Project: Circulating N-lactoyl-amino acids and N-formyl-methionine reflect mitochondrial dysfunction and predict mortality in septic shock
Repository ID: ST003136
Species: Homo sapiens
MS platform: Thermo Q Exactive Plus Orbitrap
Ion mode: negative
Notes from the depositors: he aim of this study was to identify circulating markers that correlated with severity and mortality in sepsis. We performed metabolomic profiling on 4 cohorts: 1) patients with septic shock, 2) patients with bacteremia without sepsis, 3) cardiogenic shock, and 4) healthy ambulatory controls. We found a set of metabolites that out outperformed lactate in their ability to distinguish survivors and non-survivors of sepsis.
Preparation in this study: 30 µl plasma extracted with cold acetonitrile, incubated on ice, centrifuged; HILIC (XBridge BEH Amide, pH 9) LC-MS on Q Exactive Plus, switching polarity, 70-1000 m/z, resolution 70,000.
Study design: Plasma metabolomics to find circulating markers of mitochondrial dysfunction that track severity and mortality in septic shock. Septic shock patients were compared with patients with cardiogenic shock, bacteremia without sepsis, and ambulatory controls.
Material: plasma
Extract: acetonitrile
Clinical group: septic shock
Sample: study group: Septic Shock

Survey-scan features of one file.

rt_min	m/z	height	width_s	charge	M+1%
3.82	312.073	5.7e5	6	-	-
3.82	147.047	5.4e5	10	-	-
3.82	354.072	4.7e5	7	-	-
3.82	168.042	4.4e5	8	-	-
3.82	226.024	4.4e5	7	-	-
3.82	206.017	3.3e5	6	-	-
3.82	303.002	3.1e5	6	-	-
3.82	173.093	2.5e5	7	-	-
3.82	159.025	2.4e5	11	-	-
3.82	255.035	2.0e5	5	-	-
3.82	261.001	2.0e5	7	-	-
3.82	277.145	1.8e5	6	-	-
3.82	229.048	1.6e5	8	-	-
3.82	243.018	1.5e5	5	-	-
3.82	329.088	1.4e5	12	-	-
3.82	158.939	1.4e5	10	-	-
3.82	589.150	1.2e5	7	-	-
3.82	146.051	1.2e5	7	-	-
3.82	631.242	1.2e5	5	-	-
3.82	293.105	1.1e5	6	-	-
3.82	312.909	1.1e5	6	-	-
3.82	214.109	1.0e5	12	-	-
3.82	248.065	9.5e4	7	-	-
3.82	269.032	8.5e4	7	-	-
3.82	177.041	7.2e4	14	-	-
3.82	473.276	6.9e4	6	-	-
3.84	96.922	9.5e5	10	-	-
3.84	235.028	7.4e5	6	-	-
3.84	289.637	4.0e5	7	-	-
3.84	197.046	3.5e5	8	-	-
3.84	259.119	3.1e5	7	-	-
3.84	344.049	3.0e5	5	-	-
3.84	333.119	2.7e5	7	-	-
3.84	213.017	2.5e5	7	-	-
3.84	259.101	2.4e5	7	-	-
3.84	319.998	2.3e5	6	-	-
3.84	309.652	1.8e5	8	-	-
3.84	316.997	1.6e5	5	-	-
3.84	100.023	1.6e5	7	-	-
3.84	227.104	1.5e5	6	-	-
3.84	116.973	1.4e5	51	-	-
3.84	183.016	1.4e5	5	-	-
3.84	219.037	1.4e5	5	-	-
3.84	300.629	1.3e5	5	-	-
3.84	393.060	1.3e5	8	-	-
3.84	235.069	1.3e5	5	-	-
3.84	140.986	1.2e5	11	-	-
3.84	233.155	9.9e4	6	-	-
3.84	144.103	9.3e4	7	-	-
3.84	302.644	6.4e4	13	-	-
3.84	134.047	5.3e4	13	-	-
3.86	537.234	9.7e5	5	1	28
3.86	121.051	8.8e5	10	-	-
3.86	195.811	8.6e5	7	-	-
3.86	96.970	7.8e5	18	-	-
3.86	135.895	7.4e5	12	-	-
3.86	208.935	7.0e5	7	-	-
3.86	116.929	6.5e5	7	-	-
3.86	315.042	6.1e5	11	-	-
3.86	199.805	5.7e5	7	-	-
3.86	575.134	4.9e5	7	-	-
3.86	194.906	4.9e5	7	-	-
3.86	446.131	4.4e5	6	-	-
3.86	160.936	3.8e5	7	-	-
3.86	220.971	3.5e5	10	-	-
3.86	115.015	3.4e5	10	-	-
3.86	100.004	3.3e5	13	-	-
3.86	132.900	3.3e5	12	-	-
3.86	195.053	3.3e5	5	-	-
3.86	175.072	3.0e5	5	-	-
3.86	210.932	3.0e5	8	-	-
3.86	545.252	2.8e5	6	-	-
3.86	372.049	2.7e5	5	-	-
3.86	184.062	2.6e5	12	-	-
3.86	137.892	2.4e5	12	-	-
3.86	343.995	2.3e5	10	-	-
3.86	429.130	2.2e5	7	-	-
3.86	267.074	2.1e5	7	-	-
3.86	267.124	2.1e5	7	-	-
3.86	216.051	2.0e5	6	-	-
3.86	332.077	1.9e5	5	-	-
3.86	162.843	1.8e5	10	-	-
3.86	154.881	1.8e5	8	-	-
3.86	222.968	1.6e5	10	-	-
3.86	280.097	1.6e5	11	-	-
3.86	164.840	1.4e5	12	-	-
3.86	173.046	1.4e5	15	-	-
3.86	345.165	1.4e5	5	-	-
3.86	303.050	1.3e5	6	-	-
3.86	455.110	1.2e5	7	-	-
3.86	166.984	1.1e5	8	-	-
3.86	167.837	1.0e5	13	-	-
3.86	332.154	1.0e5	5	-	-
3.86	296.100	9.2e4	5	-	-
3.86	179.038	7.9e4	16	-	-
3.86	159.939	7.6e4	6	-	-
3.86	176.961	7.6e4	11	-	-
3.86	173.057	7.2e4	10	-	-
3.88	113.024	7.2e5	12	-	-
3.88	363.049	6.2e5	6	-	-
